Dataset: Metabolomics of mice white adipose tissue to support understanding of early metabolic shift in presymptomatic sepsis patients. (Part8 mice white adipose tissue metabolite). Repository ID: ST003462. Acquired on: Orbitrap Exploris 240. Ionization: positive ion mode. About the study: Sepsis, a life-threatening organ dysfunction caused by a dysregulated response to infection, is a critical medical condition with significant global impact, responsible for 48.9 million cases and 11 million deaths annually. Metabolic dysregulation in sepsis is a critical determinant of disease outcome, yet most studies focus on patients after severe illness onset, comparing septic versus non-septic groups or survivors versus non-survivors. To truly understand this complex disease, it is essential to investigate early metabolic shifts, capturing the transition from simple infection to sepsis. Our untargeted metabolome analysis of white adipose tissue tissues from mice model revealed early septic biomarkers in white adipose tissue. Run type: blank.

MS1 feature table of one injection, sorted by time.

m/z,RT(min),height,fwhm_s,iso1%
267.120,6.62,4.0e4,3,-
187.096,6.63,3.3e5,3,-
171.102,6.63,3.2e5,8,-
111.080,6.63,1.5e5,28,-
363.249,6.63,9.9e4,3,-
204.123,6.63,9.5e4,6,-
209.078,6.63,8.3e4,6,-
99.080,6.63,8.3e4,18,-
151.075,6.63,7.7e4,6,-
782.107,6.63,4.8e4,4,-
548.291,6.64,1.5e5,3,-
462.291,6.64,1.4e5,3,-
314.175,6.64,1.4e5,3,-
168.066,6.64,6.9e4,14,-
88.039,6.64,4.4e4,80,-
386.780,6.64,3.7e4,72,-
334.223,6.65,4.1e5,3,18
262.165,6.65,3.0e5,3,-
136.076,6.65,7.4e4,7,-
253.068,6.65,6.6e4,23,-
284.147,6.65,5.4e4,3,-
260.149,6.65,3.6e4,21,-
212.118,6.66,1.8e5,3,-
350.254,6.66,1.6e5,3,-
125.060,6.66,6.7e4,27,-
268.184,6.66,4.4e4,4,-
198.160,6.67,2.8e5,3,-
160.133,6.67,1.7e5,3,-
199.126,6.67,1.6e5,22,-
142.123,6.67,1.2e5,4,-
115.037,6.67,9.5e4,80,-
213.160,6.67,9.4e4,19,-
144.066,6.67,8.5e4,193,-
211.094,6.67,7.3e4,26,-
724.966,6.67,5.9e4,5,-
253.116,6.69,1.7e5,3,-
186.112,6.69,1.5e5,4,-
483.647,6.69,1.2e5,6,79
290.160,6.69,7.7e4,3,-
231.134,6.69,7.2e4,4,-
144.102,6.69,6.3e4,66,-
297.228,6.69,6.1e4,3,-
238.099,6.69,3.9e4,70,-
416.249,6.70,2.4e5,3,-
592.317,6.70,9.0e4,3,-
158.154,6.70,3.7e4,75,-
267.180,6.71,3.7e5,7,-
143.107,6.71,2.6e5,25,-
165.091,6.71,2.3e5,5,-
358.244,6.71,1.9e5,3,-
506.317,6.71,1.5e5,3,-
229.107,6.71,7.3e4,7,-
273.133,6.71,5.6e4,3,-
113.071,6.71,5.0e4,95,-
70.065,6.71,4.9e4,97,-
725.468,6.71,4.0e4,5,-
284.207,6.71,4.0e4,5,-
253.105,6.71,3.7e4,16,-
73.065,6.72,3.2e5,6,-
185.117,6.72,2.9e5,15,-
149.117,6.72,1.2e5,4,-
148.039,6.72,1.2e5,5,-
356.192,6.72,8.1e4,3,-
207.099,6.72,6.1e4,11,-
170.021,6.72,5.2e4,3,-
168.110,6.72,4.5e4,5,-
280.139,6.72,4.4e4,13,-
184.105,6.72,4.2e4,4,-
130.050,6.72,3.8e4,73,-
393.755,6.73,3.4e5,4,65
103.075,6.73,8.1e4,6,-
248.113,6.73,6.7e4,19,-
269.247,6.73,4.0e4,78,-
366.865,6.73,3.7e4,17,-
240.181,6.74,4.6e5,5,-
306.191,6.74,4.0e5,3,-
578.338,6.74,3.5e5,3,-
129.091,6.74,1.2e5,5,-
194.025,6.74,1.2e5,5,-
324.165,6.74,7.0e4,5,-
262.839,6.74,5.7e4,4,-
168.102,6.74,5.0e4,57,-
98.096,6.74,3.8e4,37,-
123.117,6.75,3.7e5,3,-
209.115,6.75,3.4e5,3,-
331.079,6.75,8.1e4,5,-
271.115,6.75,8.0e4,5,-
90.055,6.75,4.7e4,80,-
169.133,6.75,4.2e4,6,-
130.123,6.75,3.8e4,7,-
460.275,6.76,2.3e5,3,-
163.112,6.76,4.0e4,32,-
233.102,6.78,4.5e5,5,-
187.096,6.78,4.4e5,3,-
310.150,6.78,4.0e5,5,-
293.123,6.78,2.3e5,5,-
204.123,6.78,1.9e5,3,-
550.344,6.78,1.1e5,3,-
332.170,6.78,7.7e4,3,-
244.154,6.78,7.3e4,5,-
